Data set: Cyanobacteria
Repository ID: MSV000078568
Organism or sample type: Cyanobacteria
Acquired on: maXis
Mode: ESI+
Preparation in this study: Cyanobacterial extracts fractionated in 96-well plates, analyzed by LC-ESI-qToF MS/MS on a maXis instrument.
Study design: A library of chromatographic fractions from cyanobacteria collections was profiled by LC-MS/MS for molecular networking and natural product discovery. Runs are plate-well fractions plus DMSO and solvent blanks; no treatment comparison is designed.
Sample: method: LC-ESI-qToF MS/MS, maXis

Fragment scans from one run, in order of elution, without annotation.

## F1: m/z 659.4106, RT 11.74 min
169.075,"12.7"
209.091,"27.9"
226.949,"14.3"
233.205,"12.1"
253.083,"27.7"
299.087,"100.0"
479.267,"30.9"
480.271,"30.1"
595.374,"14.1"
657.365,"46.1"

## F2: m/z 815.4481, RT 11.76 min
121.962,"64.1"
149.102,"62.8"
193.086,"67.9"
226.952,"71.8"
347.257,"78.2"
395.236,"64.1"
811.529,"79.5"
812.766,"73.1"
813.572,"100.0"
813.668,"71.8"

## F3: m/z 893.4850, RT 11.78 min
538.238,"2.7"
539.240,"100.0"
540.243,"37.7"
541.245,"7.5"
542.246,"3.0"
555.233,"2.4"
570.252,"2.2"
583.227,"4.6"
615.255,"8.8"
616.260,"4.5"

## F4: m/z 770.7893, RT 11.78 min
147.087,"37.0"
226.950,"100.0"
362.921,"42.2"
430.909,"76.9"
442.281,"38.2"
443.267,"46.8"
498.895,"60.7"
499.904,"35.8"
566.878,"63.0"
634.870,"52.6"

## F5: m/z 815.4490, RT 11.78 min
150.128,"75.0"
173.075,"85.3"
203.125,"76.5"
226.946,"100.0"
293.122,"80.9"
317.123,"85.3"
431.206,"97.0"
459.340,"76.5"
533.386,"79.4"
535.369,"94.1"

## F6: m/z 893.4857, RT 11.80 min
539.239,"100.0"
540.242,"31.8"
541.243,"7.9"
570.255,"2.1"
583.226,"3.5"
615.254,"10.8"
616.257,"5.2"
889.656,"2.1"

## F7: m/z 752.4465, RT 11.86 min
226.946,"58.5"
231.863,"36.0"
234.073,"55.5"
238.078,"37.8"
496.263,"55.5"
497.266,"100.0"
709.387,"90.2"
710.381,"70.7"
711.380,"78.0"
724.466,"39.6"

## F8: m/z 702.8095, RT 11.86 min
158.965,"16.8"
226.951,"100.0"
265.961,"12.6"
362.926,"15.6"
430.915,"46.0"
498.907,"18.7"
585.431,"12.0"
611.440,"12.2"
633.509,"13.4"
699.407,"13.2"

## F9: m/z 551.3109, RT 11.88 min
131.169,"37.3"
254.151,"35.8"
298.347,"55.2"
326.266,"57.4"
349.196,"40.3"
451.229,"35.8"
481.257,"100.0"
508.537,"47.0"
520.593,"43.3"
532.167,"38.8"

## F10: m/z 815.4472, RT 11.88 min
170.154,"65.0"
228.960,"66.3"
270.981,"71.3"
329.209,"58.7"
487.258,"60.0"
541.960,"62.5"
695.242,"66.3"
730.491,"70.0"
752.847,"58.7"
813.541,"100.0"

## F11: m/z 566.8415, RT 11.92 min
158.962,"16.6"
226.949,"66.8"
262.139,"16.8"
265.957,"15.9"
294.937,"44.6"
362.923,"100.0"
430.914,"52.5"
510.551,"16.1"
563.292,"16.4"
565.326,"23.4"

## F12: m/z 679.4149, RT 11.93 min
226.950,"68.1"
243.173,"42.2"
382.318,"41.4"
406.963,"39.6"
455.210,"49.1"
456.216,"49.1"
567.392,"39.6"
613.345,"100.0"
677.411,"41.4"
677.499,"65.5"

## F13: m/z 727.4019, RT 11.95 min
149.056,"76.0"
189.093,"64.0"
315.209,"69.4"
405.218,"72.0"
425.296,"66.7"
645.329,"62.7"
658.195,"64.0"
685.440,"100.0"
724.570,"80.0"
725.452,"73.4"

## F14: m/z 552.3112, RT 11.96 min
95.087,"14.1"
122.099,"15.0"
126.978,"16.7"
268.960,"14.7"
430.232,"14.1"
464.507,"14.4"
481.262,"17.3"
511.383,"15.2"
550.309,"16.1"
550.628,"100.0"

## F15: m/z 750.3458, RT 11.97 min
226.951,"3.7"
684.450,"2.6"
693.350,"7.2"
709.380,"100.0"
710.382,"36.8"
711.379,"50.1"
712.380,"20.9"
713.377,"4.2"
747.540,"3.3"
748.510,"2.3"

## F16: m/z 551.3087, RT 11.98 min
132.989,"42.4"
136.114,"40.8"
137.095,"40.0"
201.165,"48.8"
226.956,"82.4"
254.145,"40.8"
481.264,"81.6"
548.330,"53.6"
548.600,"48.8"
549.483,"100.0"

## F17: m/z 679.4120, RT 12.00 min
375.252,"46.1"
376.251,"16.5"
447.432,"8.0"
455.220,"100.0"
456.222,"25.9"
567.349,"28.8"
568.344,"13.5"
584.076,"9.4"
643.900,"8.6"
677.462,"10.2"

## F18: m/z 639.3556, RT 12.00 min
283.263,"72.7"
287.142,"46.1"
460.218,"52.1"
535.397,"49.1"
539.146,"45.5"
562.299,"100.0"
569.312,"67.9"
614.176,"46.1"
615.225,"50.3"
637.492,"78.8"

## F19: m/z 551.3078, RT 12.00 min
141.168,"40.9"
150.121,"44.9"
213.007,"40.2"
230.104,"35.4"
282.326,"52.0"
449.357,"39.4"
481.261,"100.0"
549.347,"43.3"
549.475,"41.7"
551.304,"36.2"

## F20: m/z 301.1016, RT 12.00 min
186.901,"100.0"
232.980,"81.6"
258.167,"89.8"
283.179,"79.6"
289.055,"75.6"
299.219,"77.6"

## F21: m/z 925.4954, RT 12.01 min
362.930,"12.0"
537.229,"100.0"
538.228,"29.5"
613.246,"33.4"
614.241,"18.3"
615.248,"12.2"
645.269,"28.6"
646.274,"12.7"
859.697,"10.9"
923.567,"47.9"

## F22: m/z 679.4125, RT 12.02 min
375.250,"61.5"
376.258,"11.7"
455.218,"100.0"
456.221,"33.6"
457.217,"11.7"
567.346,"20.1"
568.355,"21.3"
677.408,"19.3"
677.503,"23.8"
677.560,"14.0"

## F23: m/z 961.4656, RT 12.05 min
226.950,"21.4"
539.240,"100.0"
540.243,"32.3"
583.217,"18.3"
615.248,"29.8"
893.561,"33.1"
894.552,"32.5"
895.562,"12.9"
915.541,"19.3"
916.532,"13.3"

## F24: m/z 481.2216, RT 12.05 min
217.097,"57.7"
236.206,"60.6"
243.944,"66.2"
347.236,"56.3"
411.125,"56.3"
415.270,"56.3"
441.297,"84.5"
479.285,"87.3"
479.363,"95.7"
479.408,"100.0"

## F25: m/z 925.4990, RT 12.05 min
226.949,"15.2"
537.225,"100.0"
538.228,"38.5"
539.240,"13.9"
613.239,"31.6"
614.247,"14.2"
645.266,"70.9"
646.268,"22.8"
922.013,"12.5"
923.567,"80.4"

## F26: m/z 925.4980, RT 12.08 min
226.949,"12.8"
537.225,"100.0"
538.230,"46.2"
539.233,"16.6"
581.209,"9.5"
613.240,"43.0"
614.247,"20.8"
645.267,"50.5"
646.271,"18.3"
923.566,"89.4"

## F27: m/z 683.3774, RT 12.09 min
249.182,"37.4"
269.143,"38.1"
303.141,"41.7"
455.224,"100.0"
547.304,"41.0"
568.355,"48.2"
614.290,"43.2"
619.365,"43.9"
679.458,"92.1"
681.417,"40.3"

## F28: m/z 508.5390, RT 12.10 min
95.081,"63.0"
238.910,"65.0"
277.014,"49.0"
437.328,"83.0"
438.238,"74.0"
438.337,"100.0"
464.510,"60.0"
467.315,"60.0"
505.334,"49.0"
506.336,"80.9"

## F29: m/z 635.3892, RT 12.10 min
158.962,"38.4"
226.952,"41.2"
331.223,"64.8"
332.229,"35.2"
362.924,"49.0"
411.188,"100.0"
412.190,"36.8"
430.909,"50.9"
523.313,"47.8"
633.395,"33.6"

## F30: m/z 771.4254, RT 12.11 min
158.960,"39.6"
225.161,"38.8"
226.952,"100.0"
271.094,"49.2"
345.244,"39.6"
362.923,"51.5"
430.913,"67.9"
768.522,"41.8"
768.664,"48.5"
769.712,"43.3"
